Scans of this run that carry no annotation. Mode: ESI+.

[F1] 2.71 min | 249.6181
124.0386 : 999; 227.1031 : 265; 106.0283 : 207; 205.0911 : 114; 161.0649 : 111; 183.0775 : 83; 207.0540 : 80; 125.0417 : 68; 233.0709 : 63; 163.0264 : 55

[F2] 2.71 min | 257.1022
257.1032 : 999; 147.0366 : 411; 160.0446 : 369; 204.0723 : 237; 182.0584 : 231; 249.0413 : 212; 178.9990 : 205; 205.0194 : 198; 235.0878 : 190; 223.0237 : 118

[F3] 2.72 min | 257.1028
257.1052 : 999; 161.0630 : 350; 147.0381 : 288; 183.0788 : 286; 168.0534 : 285; 205.0897 : 253; 174.0746 : 203; 227.1044 : 183; 139.0520 : 162; 249.0449 : 159

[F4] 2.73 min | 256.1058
256.1051 : 999; 161.0639 : 166; 205.0903 : 139; 183.0766 : 125; 139.0511 : 98; 146.0405 : 97; 207.0550 : 85; 147.0357 : 66; 227.1053 : 62; 225.0847 : 53

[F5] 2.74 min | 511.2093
509.2201 : 999; 451.2151 : 176; 511.2118 : 172; 393.2119 : 47; 452.2161 : 38

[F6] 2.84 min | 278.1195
278.1191 : 999; 161.0630 : 252; 205.0900 : 145; 183.0766 : 143; 218.1019 : 129; 147.0371 : 117; 168.0536 : 113; 146.0404 : 84; 227.1040 : 72; 133.0291 : 68

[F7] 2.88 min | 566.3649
564.3586 : 999; 547.3323 : 657; 89.0594 : 364; 133.0851 : 356; 548.3351 : 170; 177.1115 : 157; 293.1426 : 99; 566.3652 : 57; 221.1370 : 53; 549.3364 : 41

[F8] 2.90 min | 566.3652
564.3588 : 999; 547.3322 : 653; 133.0849 : 338; 89.0594 : 303; 548.3348 : 153; 177.1114 : 131; 566.3640 : 54; 221.1366 : 43; 293.1421 : 38; 549.3358 : 37

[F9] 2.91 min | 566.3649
564.3592 : 999; 547.3317 : 679; 133.0853 : 353; 89.0594 : 344; 548.3346 : 171; 177.1112 : 124; 566.3641 : 57; 221.1356 : 52; 549.3386 : 36; 87.0439 : 32

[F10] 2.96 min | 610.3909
608.3854 : 999; 591.3588 : 453; 89.0594 : 248; 133.0852 : 248; 592.3623 : 135; 177.1111 : 112; 610.3910 : 69; 315.1568 : 46; 221.1368 : 34; 593.3622 : 33

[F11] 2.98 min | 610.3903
608.3856 : 999; 591.3589 : 440; 89.0594 : 262; 133.0853 : 257; 592.3627 : 114; 177.1112 : 108; 610.3917 : 70; 221.1366 : 28; 593.3643 : 25; 134.0885 : 21

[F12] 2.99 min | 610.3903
608.3859 : 999; 591.3583 : 435; 133.0852 : 249; 89.0593 : 232; 592.3629 : 135; 177.1113 : 102; 610.3898 : 59; 221.1381 : 29; 593.3655 : 29; 87.0431 : 26

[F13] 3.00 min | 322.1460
322.1467 : 999; 164.0690 : 244; 147.0362 : 190; 146.0425 : 172; 182.0782 : 149; 136.0737 : 142; 177.0487 : 125; 168.0545 : 123; 174.0725 : 106; 159.0498 : 98

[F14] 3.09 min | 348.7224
89.0593 : 999; 133.0847 : 895; 177.1115 : 522; 155.0987 : 231; 221.1367 : 200; 166.0896 : 164; 144.0770 : 140; 102.0675 : 132; 340.2101 : 124; 199.1255 : 107

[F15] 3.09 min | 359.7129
89.0592 : 999; 133.0849 : 634; 166.0892 : 591; 188.1031 : 445; 144.0761 : 436; 351.1985 : 407; 177.1111 : 276; 210.1148 : 217; 337.1695 : 211; 351.7022 : 190

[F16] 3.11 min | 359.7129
89.0596 : 999; 133.0849 : 731; 144.0769 : 542; 188.1015 : 535; 351.2000 : 498; 166.0889 : 485; 210.1163 : 319; 177.1116 : 278; 337.1684 : 220; 232.1269 : 160

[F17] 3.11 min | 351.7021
89.0590 : 999; 166.0896 : 481; 144.0763 : 469; 133.0857 : 460; 188.1029 : 343; 177.1111 : 266; 210.1170 : 97; 221.1367 : 76; 134.0893 : 50; 232.1297 : 50

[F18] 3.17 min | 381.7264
89.0592 : 999; 133.0852 : 519; 373.2123 : 518; 166.0889 : 473; 144.0756 : 435; 188.1035 : 350; 177.1108 : 339; 210.1152 : 327; 232.1278 : 250; 373.7183 : 158

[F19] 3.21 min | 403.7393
89.0593 : 999; 133.0850 : 747; 395.2273 : 585; 177.1112 : 461; 188.1022 : 418; 166.0892 : 378; 144.0759 : 376; 210.1151 : 305; 232.1302 : 244; 395.7284 : 190

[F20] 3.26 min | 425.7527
89.0593 : 999; 133.0851 : 808; 417.2404 : 599; 188.1021 : 492; 177.1111 : 423; 166.0898 : 397; 232.1284 : 294; 210.1165 : 278; 144.0762 : 268; 417.7405 : 255

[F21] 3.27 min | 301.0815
124.0392 : 999; 301.0819 : 529; 106.0278 : 324; 125.0413 : 87; 107.0313 : 50; 282.1307 : 26; 250.0750 : 24

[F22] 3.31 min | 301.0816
124.0383 : 999; 301.0815 : 651; 106.0279 : 408; 125.0418 : 71; 78.0340 : 39; 107.0312 : 27

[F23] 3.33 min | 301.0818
124.0386 : 999; 301.0820 : 711; 106.0282 : 440; 125.0418 : 75; 107.0306 : 43; 78.0327 : 41

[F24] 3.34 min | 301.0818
124.0386 : 999; 301.0812 : 678; 106.0279 : 477; 125.0417 : 81; 78.0337 : 43

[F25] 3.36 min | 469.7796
89.0592 : 999; 133.0849 : 869; 461.2673 : 659; 188.1010 : 500; 177.1111 : 482; 166.0892 : 393; 210.1142 : 334; 276.1535 : 256; 461.7668 : 246; 144.0758 : 244

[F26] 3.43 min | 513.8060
133.0850 : 999; 505.2958 : 922; 89.0592 : 798; 513.8050 : 563; 505.7947 : 527; 177.1107 : 515; 210.1175 : 349; 188.1028 : 344; 232.1299 : 323; 254.1431 : 277

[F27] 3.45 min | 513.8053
89.0595 : 999; 505.2914 : 982; 133.0842 : 969; 505.7933 : 670; 177.1104 : 545; 513.8015 : 455; 188.1021 : 429; 166.0857 : 387; 254.1451 : 331; 502.8155 : 325

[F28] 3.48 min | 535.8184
133.0851 : 999; 89.0597 : 951; 527.3046 : 942; 535.8201 : 814; 177.1116 : 801; 527.8057 : 638; 524.8281 : 447; 188.1026 : 397; 210.1154 : 385; 254.1419 : 337

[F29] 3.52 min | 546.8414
89.0589 : 999; 133.0854 : 989; 177.1100 : 620; 545.2870 : 348; 221.1380 : 308; 188.1027 : 260; 210.1159 : 252; 232.1301 : 230; 199.1249 : 229; 166.0887 : 215

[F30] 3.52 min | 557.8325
89.0593 : 999; 133.0847 : 950; 557.8342 : 799; 549.3209 : 584; 177.1113 : 499; 546.8439 : 417; 547.3448 : 341; 549.8177 : 338; 166.0887 : 332; 210.1143 : 307

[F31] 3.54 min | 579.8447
579.8433 : 999; 133.0851 : 610; 571.3294 : 596; 89.0589 : 457; 571.8306 : 399; 177.1105 : 366; 568.8586 : 255; 221.1383 : 225; 569.3572 : 220; 254.1404 : 204

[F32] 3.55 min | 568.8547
133.0852 : 999; 89.0593 : 820; 177.1116 : 536; 221.1376 : 431; 567.2991 : 349; 188.1036 : 208; 210.1162 : 196; 232.1279 : 159; 243.1503 : 144; 166.0886 : 143

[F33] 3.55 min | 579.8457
579.8446 : 999; 89.0588 : 743; 571.3356 : 680; 133.0851 : 582; 177.1125 : 449; 571.8336 : 379; 569.3522 : 235; 577.3767 : 228; 254.1419 : 202; 144.0760 : 201

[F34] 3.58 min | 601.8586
601.8589 : 999; 133.0853 : 871; 89.0591 : 664; 593.3486 : 407; 593.8475 : 356; 177.1124 : 336; 590.8687 : 261; 599.3865 : 202; 594.3509 : 179; 166.0892 : 178

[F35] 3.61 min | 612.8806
89.0591 : 999; 133.0856 : 967; 177.1101 : 738; 611.3306 : 540; 221.1386 : 447; 188.1031 : 187; 87.0423 : 170; 612.8767 : 163; 210.1152 : 162; 166.0867 : 154

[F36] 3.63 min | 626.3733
623.0308 : 999; 133.0851 : 388; 624.0316 : 284; 177.1108 : 271; 89.0594 : 270; 623.8757 : 140; 221.1395 : 131; 624.3819 : 126; 243.1493 : 99; 615.3632 : 85

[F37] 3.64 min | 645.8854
645.8843 : 999; 89.0599 : 565; 133.0848 : 502; 637.3730 : 437; 643.4081 : 331; 177.1110 : 268; 643.9092 : 216; 634.8917 : 211; 144.0775 : 169; 635.3959 : 164

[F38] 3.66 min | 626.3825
623.0309 : 999; 624.0354 : 315; 133.0849 : 190; 177.1114 : 123; 89.0594 : 104; 541.0135 : 77; 221.1383 : 67; 245.9374 : 63; 199.1242 : 61; 622.0351 : 58

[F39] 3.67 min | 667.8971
667.8993 : 999; 133.0848 : 356; 89.0592 : 330; 659.3853 : 246; 665.4261 : 234; 659.8923 : 199; 657.4091 : 189; 665.9216 : 186; 177.1110 : 158; 656.9059 : 150

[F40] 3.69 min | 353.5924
124.0382 : 999; 106.0279 : 557; 107.0336 : 52; 229.0619 : 41; 125.0411 : 40; 78.0343 : 28

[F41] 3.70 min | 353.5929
124.0384 : 999; 106.0279 : 491; 125.0423 : 69; 78.0337 : 46; 107.0327 : 27; 229.0601 : 26

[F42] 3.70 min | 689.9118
689.9130 : 999; 133.0856 : 779; 687.4389 : 708; 89.0586 : 564; 681.3979 : 364; 678.9302 : 346; 177.1096 : 311; 687.9406 : 309; 681.9069 : 289; 87.0476 : 214

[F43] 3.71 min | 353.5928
124.0383 : 999; 106.0280 : 554; 125.0416 : 72; 78.0337 : 60; 107.0312 : 33; 229.0633 : 25

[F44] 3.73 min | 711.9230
711.9205 : 999; 133.0845 : 923; 709.4377 : 881; 89.0601 : 815; 177.1140 : 619; 709.9509 : 590; 221.1399 : 342; 265.1679 : 330; 703.4123 : 320; 131.0683 : 244

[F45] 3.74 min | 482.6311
89.0587 : 999; 133.0852 : 904; 177.1103 : 431; 221.1365 : 290; 166.0902 : 231; 155.0977 : 219; 102.0688 : 209; 124.0794 : 202; 199.1231 : 175; 188.1021 : 158

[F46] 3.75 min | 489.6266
133.0861 : 999; 89.0592 : 866; 177.1090 : 616; 166.0881 : 408; 221.1367 : 285; 188.1019 : 284; 144.0768 : 252; 80.0533 : 212; 210.1146 : 210; 396.3297 : 175

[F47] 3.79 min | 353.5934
124.0384 : 999; 106.0279 : 397; 125.0410 : 55; 78.0343 : 43; 107.0300 : 31

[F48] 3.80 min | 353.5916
124.0386 : 999; 106.0283 : 642; 125.0430 : 93; 229.0567 : 53; 107.0296 : 37; 78.0343 : 24; 351.2141 : 21; 337.0739 : 20

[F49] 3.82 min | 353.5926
124.0389 : 999; 106.0278 : 760; 125.0421 : 82; 107.0300 : 59; 78.0346 : 58; 229.0595 : 29

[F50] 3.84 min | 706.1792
706.1805 : 999; 106.0276 : 558; 124.0387 : 168; 583.1419 : 128; 355.0889 : 67; 107.0305 : 38; 584.1583 : 36; 229.0612 : 31; 337.0918 : 28; 185.0641 : 25

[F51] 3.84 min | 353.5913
124.0384 : 999; 106.0287 : 569; 78.0336 : 87; 125.0410 : 87; 229.0587 : 49; 107.0301 : 33; 80.0506 : 24; 185.0681 : 24; 232.0643 : 23

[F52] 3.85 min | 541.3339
133.0844 : 999; 215.1251 : 858; 177.1115 : 628; 89.0586 : 496; 221.1379 : 354; 166.0914 : 250; 146.0918 : 199; 155.0963 : 181; 523.3079 : 175; 243.1532 : 147

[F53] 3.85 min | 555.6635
133.0853 : 999; 89.0598 : 945; 177.1111 : 485; 215.1248 : 440; 166.0907 : 325; 124.0807 : 291; 221.1360 : 268; 155.0991 : 251; 188.0988 : 228; 199.1243 : 228

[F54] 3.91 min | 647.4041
215.1271 : 999; 647.4034 : 305; 259.1542 : 176; 629.3777 : 152; 303.1799 : 124; 133.0877 : 122; 611.3584 : 91; 89.0597 : 87; 216.1291 : 80; 347.2059 : 69

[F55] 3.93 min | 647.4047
215.1275 : 999; 647.4086 : 228; 133.0845 : 168; 303.1811 : 155; 629.3747 : 131; 89.0595 : 126; 216.1296 : 122; 259.1540 : 105; 611.3717 : 97; 347.1989 : 90

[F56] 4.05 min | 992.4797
346.1510 : 999; 347.1564 : 267; 669.3141 : 172; 670.3151 : 83; 364.1620 : 56; 666.8041 : 50; 256.1083 : 41; 348.1619 : 35; 365.1701 : 32; 667.3214 : 28

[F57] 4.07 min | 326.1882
256.1068 : 999; 268.1068 : 258; 130.0639 : 245; 324.1733 : 210; 257.1114 : 195; 198.1269 : 183; 255.0994 : 157; 269.1065 : 139; 157.0757 : 125; 185.0696 : 106

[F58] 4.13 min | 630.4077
199.1315 : 999; 630.4091 : 521; 133.0869 : 210; 200.1362 : 129; 595.3595 : 93; 241.1378 : 85; 199.1015 : 82; 155.0707 : 80; 547.3489 : 76; 296.1948 : 72

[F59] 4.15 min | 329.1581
329.1547 : 999; 185.0244 : 395; 293.1224 : 193; 172.0120 : 158; 85.1042 : 120; 171.0163 : 117; 298.1377 : 111; 310.1753 : 111; 327.1692 : 111; 197.0607 : 107

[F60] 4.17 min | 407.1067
124.0387 : 999; 106.0281 : 594; 407.1069 : 121; 78.0337 : 82; 125.0419 : 79; 229.0604 : 47; 107.0309 : 42

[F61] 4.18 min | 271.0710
124.0384 : 999; 106.0284 : 456; 78.0334 : 108; 125.0423 : 108; 229.0603 : 92; 271.0706 : 92; 80.0502 : 44; 107.0312 : 41; 185.0727 : 26; 96.0412 : 24

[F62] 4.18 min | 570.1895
406.1046 : 999; 124.0385 : 459; 106.0279 : 225; 407.1054 : 124; 229.0621 : 38; 406.0139 : 21

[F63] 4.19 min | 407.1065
124.0386 : 999; 106.0283 : 556; 407.1069 : 118; 78.0338 : 75; 125.0416 : 72; 107.0317 : 46; 229.0596 : 44

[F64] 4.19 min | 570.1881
406.1017 : 999; 124.0388 : 575; 106.0286 : 228; 107.0300 : 68; 407.1041 : 51; 229.0624 : 44; 415.1099 : 32; 405.7245 : 29; 125.0430 : 29; 460.1149 : 29

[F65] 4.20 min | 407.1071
124.0385 : 999; 106.0279 : 599; 407.1065 : 148; 125.0416 : 87; 78.0335 : 75; 229.0592 : 50; 107.0310 : 46

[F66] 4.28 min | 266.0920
266.0933 : 999; 169.0787 : 319; 238.0958 : 298; 185.0682 : 234; 193.0742 : 135; 197.0671 : 104; 168.0663 : 102; 245.0452 : 72; 167.0246 : 66; 180.0681 : 60

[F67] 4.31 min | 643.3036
254.0903 : 999; 322.1538 : 990; 323.1576 : 253; 255.0952 : 123; 266.0876 : 115; 253.0882 : 91; 155.0564 : 86; 226.0923 : 83; 238.0972 : 83; 348.1845 : 67

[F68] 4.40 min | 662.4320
143.1048 : 999; 662.4371 : 735; 660.8825 : 242; 645.4149 : 183; 660.3955 : 139; 155.0586 : 132; 89.0614 : 130; 641.0049 : 125; 645.3892 : 117; 243.1449 : 105

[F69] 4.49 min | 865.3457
865.3474 : 999; 863.3651 : 212; 862.3929 : 150; 144.1089 : 147; 425.1073 : 147; 522.7042 : 147; 193.0420 : 140; 237.0743 : 133; 576.2017 : 133; 528.2560 : 127

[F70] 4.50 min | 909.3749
909.3726 : 999; 133.0862 : 192; 905.4167 : 192; 526.6104 : 161; 906.4288 : 145; 460.1405 : 101; 729.2857 : 101; 861.5183 : 99; 386.1104 : 93; 245.1460 : 88

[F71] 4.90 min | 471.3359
171.1371 : 999; 453.3063 : 180; 172.1405 : 130; 454.3095 : 42; 471.3392 : 36; 89.0595 : 36; 133.0855 : 35

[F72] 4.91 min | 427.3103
171.1371 : 999; 172.1406 : 146; 409.2785 : 123; 89.0585 : 39; 410.2824 : 32; 425.2155 : 27; 133.0840 : 23

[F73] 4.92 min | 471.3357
171.1371 : 999; 453.3055 : 155; 172.1405 : 104; 454.3080 : 46; 471.3336 : 46; 133.0848 : 27; 89.0595 : 20

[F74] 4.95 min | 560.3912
171.1370 : 999; 558.3850 : 379; 541.3574 : 184; 172.1405 : 105; 89.0591 : 51; 542.3621 : 51; 133.0847 : 48; 560.3911 : 29; 177.1118 : 25

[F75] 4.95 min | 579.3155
579.3143 : 999; 577.3209 : 182; 483.2946 : 46; 171.1364 : 44; 133.0840 : 42; 89.0643 : 37; 143.0349 : 30; 425.2312 : 30; 531.3687 : 28; 542.2244 : 28

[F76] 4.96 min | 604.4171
171.1372 : 999; 602.4117 : 599; 585.3871 : 171; 172.1403 : 133; 133.0854 : 59; 586.3881 : 56; 89.0590 : 48; 604.4196 : 37; 177.1116 : 28

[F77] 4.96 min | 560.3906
171.1371 : 999; 558.3854 : 425; 541.3582 : 208; 172.1404 : 101; 542.3618 : 62; 133.0848 : 56; 89.0594 : 41; 177.1105 : 25

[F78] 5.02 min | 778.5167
171.1375 : 999; 778.5199 : 590; 133.0847 : 102; 172.1405 : 97; 89.0593 : 70; 761.4924 : 51; 177.1099 : 43; 215.1647 : 20

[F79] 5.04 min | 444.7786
171.1372 : 999; 172.1405 : 111; 89.0576 : 110; 133.0841 : 71; 232.1304 : 59; 175.0952 : 50; 127.1086 : 49; 159.1168 : 42; 276.1538 : 38; 207.0572 : 36

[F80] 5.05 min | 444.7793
171.1373 : 999; 427.2846 : 249; 89.0605 : 127; 172.1420 : 100; 428.2904 : 93; 133.0876 : 82; 102.0678 : 61; 425.3031 : 57; 325.2007 : 53; 199.1277 : 49

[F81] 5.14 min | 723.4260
411.2496 : 999; 412.2515 : 157; 413.2579 : 141; 412.2029 : 49; 423.1679 : 46; 408.3014 : 44; 721.4426 : 43; 414.2625 : 40; 356.2653 : 38; 703.3087 : 30

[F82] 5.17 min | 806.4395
119.0851 : 999; 415.2094 : 863; 135.0788 : 334; 392.2314 : 171; 281.1362 : 145; 324.1716 : 129; 416.2127 : 117; 256.1041 : 95; 120.0873 : 92; 147.0647 : 86

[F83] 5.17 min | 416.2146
119.0844 : 999; 135.0796 : 213; 120.0887 : 70; 147.0631 : 47; 107.0846 : 38; 414.2122 : 27

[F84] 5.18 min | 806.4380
415.2083 : 999; 119.0852 : 798; 324.1703 : 367; 392.2357 : 346; 135.0761 : 301; 416.2074 : 212; 414.2153 : 201; 120.0876 : 182; 256.1077 : 110; 147.0647 : 104

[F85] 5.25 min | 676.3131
121.0641 : 999; 676.3143 : 955; 355.1650 : 841; 353.1802 : 384; 640.2951 : 329; 674.5062 : 321; 337.1495 : 227; 356.1693 : 184; 117.0909 : 182; 199.0854 : 164

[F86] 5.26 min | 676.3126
676.3135 : 999; 121.0641 : 606; 355.1631 : 427; 674.5095 : 368; 337.1541 : 365; 353.1829 : 186; 640.2940 : 121; 658.3102 : 100; 175.1340 : 91; 338.1555 : 90

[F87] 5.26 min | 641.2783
641.2776 : 999; 639.2989 : 890; 199.1471 : 464; 579.2804 : 282; 581.2711 : 170; 200.1506 : 113; 145.0987 : 96; 519.2544 : 86; 259.1638 : 82; 143.0837 : 70

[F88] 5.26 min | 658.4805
117.0899 : 999; 175.1300 : 576; 291.2167 : 408; 233.1709 : 374; 121.0621 : 244; 341.1809 : 188; 325.1569 : 151; 658.4768 : 131; 350.2631 : 110; 118.0964 : 100

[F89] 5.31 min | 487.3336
487.3333 : 999; 485.3080 : 193; 215.1800 : 189; 421.1351 : 147; 131.0847 : 136; 293.2058 : 127; 121.0990 : 122; 135.1171 : 111; 470.3331 : 108; 414.2587 : 103

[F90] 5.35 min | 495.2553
495.2585 : 999; 435.2386 : 319; 175.1466 : 166; 375.2107 : 154; 436.2357 : 141; 437.2124 : 105; 415.2402 : 98; 438.2226 : 95; 370.1790 : 94; 215.1727 : 92

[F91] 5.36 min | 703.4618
355.2626 : 999; 373.2726 : 821; 337.2529 : 356; 356.2681 : 250; 374.2752 : 247; 338.2542 : 77; 213.1622 : 61; 357.2749 : 55; 375.2787 : 55; 171.1134 : 44

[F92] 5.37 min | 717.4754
355.2620 : 999; 373.2734 : 959; 337.2517 : 380; 356.2661 : 365; 374.2776 : 318; 338.2539 : 84; 375.2788 : 58; 357.2742 : 57; 319.2407 : 56; 408.3116 : 56

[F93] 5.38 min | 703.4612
355.2629 : 999; 373.2736 : 792; 337.2513 : 362; 356.2668 : 281; 374.2753 : 233; 338.2570 : 107; 319.2421 : 64; 213.1623 : 54; 247.1676 : 50; 235.1636 : 45

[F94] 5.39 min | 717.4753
373.2715 : 999; 355.2616 : 959; 337.2531 : 309; 356.2652 : 272; 374.2776 : 222; 338.2562 : 105; 173.1304 : 75; 319.2360 : 75; 241.1917 : 67; 225.1628 : 64

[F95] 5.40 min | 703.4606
355.2623 : 999; 373.2733 : 806; 337.2535 : 275; 356.2668 : 236; 374.2755 : 177; 225.1648 : 125; 338.2560 : 67; 313.2156 : 60; 213.1618 : 58; 645.3110 : 57

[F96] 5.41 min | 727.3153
727.3103 : 999; 725.3350 : 646; 413.2648 : 437; 412.1981 : 314; 667.2862 : 178; 665.3234 : 132; 605.2970 : 102; 607.2842 : 86; 414.2713 : 85; 133.0811 : 84

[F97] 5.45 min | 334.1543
334.1534 : 999; 245.1177 : 665; 304.1090 : 342; 237.1366 : 284; 194.0940 : 279; 222.1126 : 253; 175.0388 : 191; 238.1409 : 180; 189.0553 : 153; 221.1024 : 153

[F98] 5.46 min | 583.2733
583.2750 : 999; 581.2946 : 914; 523.2558 : 231; 521.2743 : 161; 463.2268 : 148; 461.2506 : 111; 171.1381 : 86; 403.2097 : 67; 261.1885 : 65; 201.1621 : 55

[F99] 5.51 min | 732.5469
732.5536 : 999; 729.3542 : 250; 233.1726 : 210; 715.5187 : 205; 657.3327 : 140; 131.0710 : 135; 117.0958 : 129; 723.3975 : 106; 716.5101 : 104; 177.1126 : 95

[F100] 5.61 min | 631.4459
199.1683 : 999; 631.4458 : 211; 200.1712 : 127; 613.4146 : 125; 133.0844 : 76; 89.0590 : 49; 614.4181 : 45

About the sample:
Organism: Homo sapiens
Acquired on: maXis
Study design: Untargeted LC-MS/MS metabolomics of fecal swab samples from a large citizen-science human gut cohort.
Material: feces
Extract: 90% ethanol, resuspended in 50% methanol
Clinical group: healthy
Project: AmericanGut3K dataset
Accession: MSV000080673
